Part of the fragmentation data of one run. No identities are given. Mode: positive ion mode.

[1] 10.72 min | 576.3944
133.0865:75  134.0883:20  144.0759:82  166.0899:55  177.1115:100  188.1014:23  221.1385:23  333.1872:26  377.2148:38  378.2159:24  421.2395:42  569.3141:39

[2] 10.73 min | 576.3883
133.0871:3  144.0770:2  166.0901:2  177.1124:2  188.1021:1  210.1165:1  221.1380:1  333.1879:1  377.2171:2  421.2409:1  422.2432:1  525.2900:1  569.3156:2  576.3872:100

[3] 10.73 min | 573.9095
133.0864:100  144.0769:89  166.0895:67  177.1121:97  178.1151:16  188.1027:29  210.1158:15  221.1375:30  265.1652:18  289.1611:14  331.1696:13  333.1868:38  375.1980:13  377.2151:36  419.2234:15  421.2406:42  463.2534:15  499.3602:12  525.2915:18  569.3133:42  570.3169:21  571.4152:12

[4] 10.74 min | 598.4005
97.1005:1  117.0918:1  133.0858:3  144.0770:4  166.0902:2  177.1121:1  197.2252:1  221.1382:1  333.1888:1  377.2159:2  419.2279:1  421.2388:1  435.2278:1  469.3514:1  471.3341:1  525.2983:1  529.3677:1  569.3135:1  598.3983:100

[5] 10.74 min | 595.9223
122.0657:13  131.0703:14  133.0860:73  144.0767:100  166.0911:52  177.1121:67  188.1064:31  210.1174:15  221.1396:36  265.1665:23  289.1642:14  333.1855:32  375.2000:15  377.2167:55  391.1957:13  419.2274:14  421.2428:38  422.2437:14  499.3611:18  501.3404:22  529.3727:13  569.3141:17

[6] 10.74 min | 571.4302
102.0675:12  133.0861:100  134.0901:10  144.0770:74  155.1003:9  166.0901:54  177.1129:74  178.1160:12  188.1038:22  210.1158:11  221.1381:47  331.1735:10  333.1858:34  377.2149:42  419.2222:18  421.2399:18  455.3341:10  457.3170:10  465.2709:10  485.3470:10  525.2905:15  569.3149:38

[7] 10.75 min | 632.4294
157.1233:5  576.3852:4  598.3989:9  632.4279:100

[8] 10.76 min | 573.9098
124.0850:15  133.0861:88  144.0768:98  166.0895:35  177.1113:100  178.1146:17  188.1052:20  210.1146:24  221.1399:28  289.1634:16  333.1868:39  375.1968:23  377.2128:42  378.2139:19  419.2252:30  421.2443:31  457.3136:18  465.2665:18  469.3480:14  525.2908:16  569.3165:46  570.3162:15

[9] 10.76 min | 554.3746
133.0870:3  144.0768:3  166.0907:2  177.1113:3  188.1020:1  210.1199:1  221.1380:1  333.1872:1  375.1989:1  377.2141:2  399.2726:1  421.2402:1  443.2932:1  469.3504:1  525.2930:1  526.2985:1  551.3034:1  554.3738:100

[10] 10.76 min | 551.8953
102.0690:12  133.0864:100  134.0869:13  144.0770:66  166.0899:34  177.1119:62  188.1035:14  221.1393:15  333.1864:21  377.2154:40  419.2260:12  421.2437:24  427.3018:10  435.2168:9  455.3281:10  463.2491:8  469.3457:9  471.3321:10  481.2618:9  485.3491:15  507.2849:9  525.2903:21

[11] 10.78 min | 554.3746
133.0860:3  144.0776:2  166.0888:1  177.1131:2  188.1024:1  221.1385:1  333.1873:1  377.2149:1  421.2396:1  441.3182:1  463.2512:1  465.2661:1  499.3611:1  525.2879:1  554.3729:100

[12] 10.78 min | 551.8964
131.0720:11  133.0863:72  144.0771:63  166.0893:43  177.1126:100  178.1159:16  188.1017:51  210.1168:15  221.1370:20  265.1633:19  289.1610:17  333.1872:29  377.2147:36  419.2215:12  421.2404:22  457.3132:12  465.2610:13  481.2611:14  485.3438:18  499.3618:16  525.2885:31

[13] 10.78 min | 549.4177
117.0922:16  124.0786:18  133.0870:100  144.0760:54  166.0885:50  177.1129:69  178.1134:13  188.1030:26  210.1178:12  221.1381:27  289.1635:13  331.1709:16  333.1876:32  375.1968:15  377.2138:20  413.2826:11  419.2234:17  421.2412:24  481.2564:13  513.3762:12  525.2874:17  529.3716:11

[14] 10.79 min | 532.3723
133.0857:91  144.0763:100  166.0909:33  177.1118:72  178.1154:15  188.1023:18  210.1150:24  221.1391:27  331.1734:15  333.1876:33  377.2136:35  378.2133:16  421.2391:28  435.2234:14  471.3350:17  499.3608:14  508.2897:14  525.2892:77  526.2913:25

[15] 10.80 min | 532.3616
133.0860:4  134.0904:1  144.0772:3  166.0903:1  177.1125:3  188.1051:1  210.1161:1  221.1363:1  331.1724:1  333.1893:2  375.1952:1  377.2152:2  378.2169:1  419.2228:1  421.2376:1  463.2539:1  479.2441:1  481.2609:1  485.3477:1  525.2881:2  526.2888:1  532.3607:100

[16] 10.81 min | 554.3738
97.1021:1  133.0871:4  144.0766:4  166.0898:2  175.0921:1  177.1130:4  188.1033:3  265.1693:1  287.1487:1  289.1678:1  333.1872:1  375.1900:1  377.2154:2  419.2249:1  421.2379:2  455.3324:1  465.2647:1  481.2590:1  525.2979:3  526.2892:1  551.2953:1  554.3719:100

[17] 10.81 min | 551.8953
133.0869:100  144.0766:57  155.0979:18  166.0898:56  177.1127:71  188.1019:50  199.0968:18  221.1392:18  289.1613:21  333.1875:43  377.2122:75  378.2133:18  421.2452:26  441.3155:17  457.3155:18  465.2704:17  525.2896:25  543.3890:17

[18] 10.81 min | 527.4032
124.0801:18  133.0859:85  144.0768:85  166.0886:66  177.1119:100  188.1027:26  217.1055:13  221.1397:30  243.1181:14  265.1652:15  287.1472:15  289.1652:17  331.1740:11  333.1886:33  375.1967:19  377.2149:43  419.2286:16  421.2443:30  463.2474:17  465.2687:14  481.2619:29  525.2922:87

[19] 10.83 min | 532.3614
133.0867:4  144.0778:2  166.0904:2  177.1125:3  188.1030:1  221.1414:1  287.1502:1  289.1615:1  333.1879:2  375.1934:1  377.2161:2  419.2216:1  421.2408:1  443.3054:1  479.2432:1  481.2576:1  485.3474:1  525.2878:2  526.2936:1  529.3589:1  532.3603:100

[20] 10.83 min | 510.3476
102.0681:1  133.0872:3  144.0779:3  166.0885:2  177.1118:3  188.1031:1  221.1406:1  287.1462:1  289.1621:1  333.1892:1  377.2148:1  421.2419:1  437.2320:1  443.2936:1  481.2625:2  482.2647:1  510.3468:100

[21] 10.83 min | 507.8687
133.0869:100  144.0770:76  166.0910:50  177.1128:87  188.1029:23  199.0958:16  217.1056:17  221.1403:28  289.1591:19  333.1891:34  377.2161:49  378.2238:19  419.2222:18  421.2422:38  455.3385:16  463.2482:17  471.3351:16  481.2633:49  482.2671:18  485.3402:18  499.3625:21

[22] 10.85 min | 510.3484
133.0857:5  144.0752:3  166.0887:2  175.0949:1  177.1129:3  188.1050:1  221.1376:2  289.1633:1  333.1888:2  375.1949:1  377.2178:3  420.2258:1  421.2426:1  437.2295:1  455.3409:1  457.3218:1  463.2620:1  469.3541:1  471.3251:1  481.2623:3  507.2810:1  510.3458:100

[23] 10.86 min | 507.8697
102.0677:24  133.0863:100  144.0769:60  155.0998:23  166.0891:52  177.1116:92  188.1011:35  221.1376:52  265.1634:23  333.1891:46  375.2000:20  377.2137:52  419.2241:32  421.2422:47  435.2209:23  437.2354:33  463.2498:27  469.3521:28  471.3277:23  479.2439:19  481.2620:89  482.2635:23

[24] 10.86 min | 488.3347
102.0677:2  133.0858:3  144.0760:4  378.2185:3  421.2396:3  437.2434:2  481.2633:6  488.3319:100

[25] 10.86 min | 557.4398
283.2630:4  554.3711:10  554.8776:20  555.3707:7  555.8764:3  557.4376:100

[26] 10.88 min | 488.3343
133.0869:4  144.0775:4  166.0874:2  177.1116:3  221.1357:2  265.1695:1  333.1878:3  334.1861:1  375.1893:1  377.2087:3  378.2213:2  422.2478:2  437.2331:2  463.2435:1  471.3226:1  481.2610:3  482.2605:1  485.3261:2  485.3724:1  488.3318:100

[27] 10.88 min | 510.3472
133.0851:6  144.0764:5  166.0889:3  177.1130:3  188.0988:2  333.1842:4  377.2130:2  421.2335:2  437.2429:3  481.2575:5  510.3439:100

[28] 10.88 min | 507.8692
133.0835:75  144.0758:100  166.0862:49  177.1122:62  188.1012:51  221.1332:40  289.1642:42  333.1876:72  421.2350:54  435.2211:51  437.2392:54  463.2377:69  479.2384:45  481.2596:50

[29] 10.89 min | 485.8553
102.0657:34  133.0851:67  144.0765:39  166.0885:33  177.1109:32  221.1399:30  331.1668:28  333.1809:23  377.2094:38  421.2407:40  481.2652:100  483.3631:90

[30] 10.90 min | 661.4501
157.1205:4  371.2397:3  411.2724:1  429.2862:3  487.3267:1  640.4242:3  640.9208:1  659.5043:3  661.4494:100

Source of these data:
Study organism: Homo sapiens
Mass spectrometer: maXis
Health: no asthma
Material: child mattress dust
Study: Mattress Dust
Keywords: asthma
